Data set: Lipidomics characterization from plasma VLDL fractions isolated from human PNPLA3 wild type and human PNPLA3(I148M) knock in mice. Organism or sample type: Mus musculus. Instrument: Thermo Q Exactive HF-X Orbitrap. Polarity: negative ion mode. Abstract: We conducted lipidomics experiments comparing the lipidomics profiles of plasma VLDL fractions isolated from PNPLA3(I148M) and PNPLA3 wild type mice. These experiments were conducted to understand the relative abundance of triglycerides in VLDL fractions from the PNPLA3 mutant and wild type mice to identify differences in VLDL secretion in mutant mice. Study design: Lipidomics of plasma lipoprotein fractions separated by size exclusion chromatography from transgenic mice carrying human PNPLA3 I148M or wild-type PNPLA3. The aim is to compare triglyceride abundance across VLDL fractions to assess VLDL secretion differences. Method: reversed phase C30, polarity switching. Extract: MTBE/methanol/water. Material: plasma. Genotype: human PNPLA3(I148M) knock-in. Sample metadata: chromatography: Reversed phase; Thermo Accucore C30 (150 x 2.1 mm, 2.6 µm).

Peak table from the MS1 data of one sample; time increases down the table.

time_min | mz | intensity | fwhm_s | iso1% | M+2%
17.66 | 684.6162 | 1.0e5 | 6 | - | -
17.66 | 762.6028 | 9.6e4 | 9 | - | -
17.66 | 482.4664 | 8.6e4 | 64 | - | -
17.66 | 262.9895 | 8.6e4 | 13 | - | -
17.66 | 317.9656 | 7.4e4 | 13 | - | -
17.69 | 425.4006 | 7.4e4 | 8 | - | -
17.72 | 731.6224 | 1.1e5 | 78 | - | -
17.72 | 249.0143 | 9.3e4 | 9 | - | -
17.72 | 984.8443 | 7.3e4 | 6 | - | -
17.73 | 248.8264 | 1.0e5 | 8 | - | -
17.75 | 719.5874 | 8.4e4 | 27 | - | -
17.75 | 304.9144 | 7.2e4 | 10 | - | -
17.76 | 306.9194 | 9.7e4 | 29 | - | -
17.79 | 235.9193 | 8.3e4 | 24 | - | -
17.79 | 313.0466 | 8.1e4 | 50 | - | -
17.81 | 248.9326 | 7.7e4 | 6 | - | -
17.82 | 249.0101 | 1.4e5 | 14 | - | -
17.82 | 278.1109 | 9.9e4 | 94 | - | -
17.84 | 583.5298 | 9.9e4 | 14 | - | -
17.86 | 808.6237 | 1.7e5 | 7 | 73 | -
17.86 | 758.9424 | 8.8e4 | 22 | - | -
17.87 | 560.8763 | 1.2e5 | 6 | - | -
17.87 | 483.4426 | 1.1e5 | 33 | - | -
17.89 | 913.6645 | 1.3e5 | 13 | 70 | -
17.89 | 652.8289 | 8.3e4 | 21 | - | -
17.90 | 228.9054 | 7.4e4 | 11 | - | -
17.90 | 582.8819 | 7.3e4 | 33 | - | -
17.92 | 640.8101 | 7.0e4 | 20 | - | -
17.92 | 301.5263 | 6.9e4 | 31 | - | -
17.93 | 315.0822 | 8.4e4 | 19 | - | -
17.93 | 500.9066 | 7.1e4 | 23 | - | -
17.95 | 472.9364 | 7.0e4 | 4 | - | -
17.96 | 248.9493 | 2.7e5 | 44 | - | -
17.96 | 793.6299 | 8.9e4 | 20 | - | -
17.96 | 482.9575 | 8.9e4 | 25 | - | -
17.96 | 1080.8623 | 7.5e4 | 3 | - | -
17.97 | 292.0902 | 9.6e4 | 17 | - | -
17.97 | 468.4508 | 8.6e4 | 20 | - | -
17.99 | 481.4634 | 2.3e5 | 106 | - | -
17.99 | 362.9414 | 9.7e4 | 34 | - | -
17.99 | 247.7952 | 9.5e4 | 55 | - | -
17.99 | 550.8801 | 8.4e4 | 18 | - | -
18.00 | 425.4004 | 7.8e4 | 19 | - | -
18.04 | 682.5922 | 1.0e5 | 5 | - | -
18.04 | 304.9144 | 8.7e4 | 20 | - | -
18.06 | 457.1669 | 8.4e4 | 9 | - | -
18.06 | 238.9318 | 7.0e4 | 17 | - | -
18.08 | 224.8493 | 1.4e5 | 47 | - | -
18.08 | 732.5916 | 7.3e4 | 5 | - | -
18.09 | 583.5300 | 9.5e4 | 18 | - | -
18.09 | 439.8887 | 8.0e4 | 5 | - | -
18.09 | 690.9557 | 7.2e4 | 24 | - | -
18.11 | 701.5849 | 9.5e4 | 101 | - | -
18.11 | 831.6596 | 7.9e4 | 4 | - | -
18.12 | 758.6088 | 2.4e5 | 9 | 61 | -
18.12 | 273.1206 | 8.0e4 | 9 | - | -
18.14 | 229.0505 | 1.1e5 | 10 | - | -
18.14 | 709.6473 | 9.6e4 | 37 | - | -
18.14 | 374.9069 | 7.8e4 | 7 | - | -
18.15 | 514.8935 | 9.0e4 | 19 | - | -
18.17 | 248.9406 | 3.4e5 | 22 | - | -
18.17 | 698.6307 | 1.6e5 | 5 | - | -
18.17 | 331.1128 | 8.4e4 | 39 | - | -
18.17 | 375.1641 | 7.4e4 | 27 | - | -
18.17 | 428.1016 | 7.1e4 | 13 | - | -
18.18 | 766.6193 | 7.5e4 | 4 | - | -
18.20 | 348.8700 | 2.8e5 | 4 | - | -
18.21 | 808.6238 | 1.3e5 | 7 | - | -
18.21 | 552.9422 | 9.2e4 | 35 | - | -
18.21 | 232.9318 | 8.5e4 | 20 | - | -
18.21 | 239.9029 | 7.3e4 | 4 | - | -
18.23 | 306.9194 | 9.9e4 | 24 | - | -
18.23 | 565.5565 | 8.4e4 | 9 | - | -
18.23 | 247.9835 | 7.9e4 | 14 | - | -
18.24 | 385.1344 | 8.6e4 | 5 | - | -
18.24 | 496.4826 | 7.8e4 | 21 | - | -
18.25 | 224.8512 | 1.4e5 | 23 | - | -
18.28 | 249.0094 | 2.0e5 | 8 | - | -
18.28 | 371.1685 | 7.4e4 | 21 | - | -
18.28 | 457.1670 | 7.1e4 | 7 | - | -
18.28 | 920.9521 | 7.1e4 | 11 | - | -
18.28 | 304.9144 | 7.0e4 | 11 | - | -
18.31 | 250.9806 | 1.4e5 | 6 | - | -
18.31 | 550.9452 | 8.1e4 | 20 | - | -
18.31 | 793.6303 | 7.1e4 | 30 | - | -
18.34 | 248.9369 | 2.0e5 | 32 | - | -
18.34 | 207.9309 | 8.9e4 | 14 | - | -
18.34 | 317.9656 | 8.6e4 | 49 | - | -
18.34 | 396.8917 | 7.7e4 | 21 | - | -
18.34 | 428.1016 | 7.3e4 | 19 | - | -
18.34 | 467.9481 | 7.1e4 | 18 | - | -
18.36 | 927.6805 | 2.8e5 | 12 | 57 | -
18.36 | 446.9063 | 1.3e5 | 68 | - | -
18.36 | 995.6675 | 7.9e4 | 10 | - | -
18.36 | 427.1564 | 7.3e4 | 19 | - | -
18.37 | 224.8466 | 1.4e5 | 21 | - | -
18.37 | 784.6237 | 7.9e4 | 4 | - | -
18.37 | 294.1793 | 7.2e4 | 20 | - | -
18.39 | 226.9657 | 3.0e5 | 267 | - | -
18.39 | 495.4790 | 1.9e5 | 82 | - | -
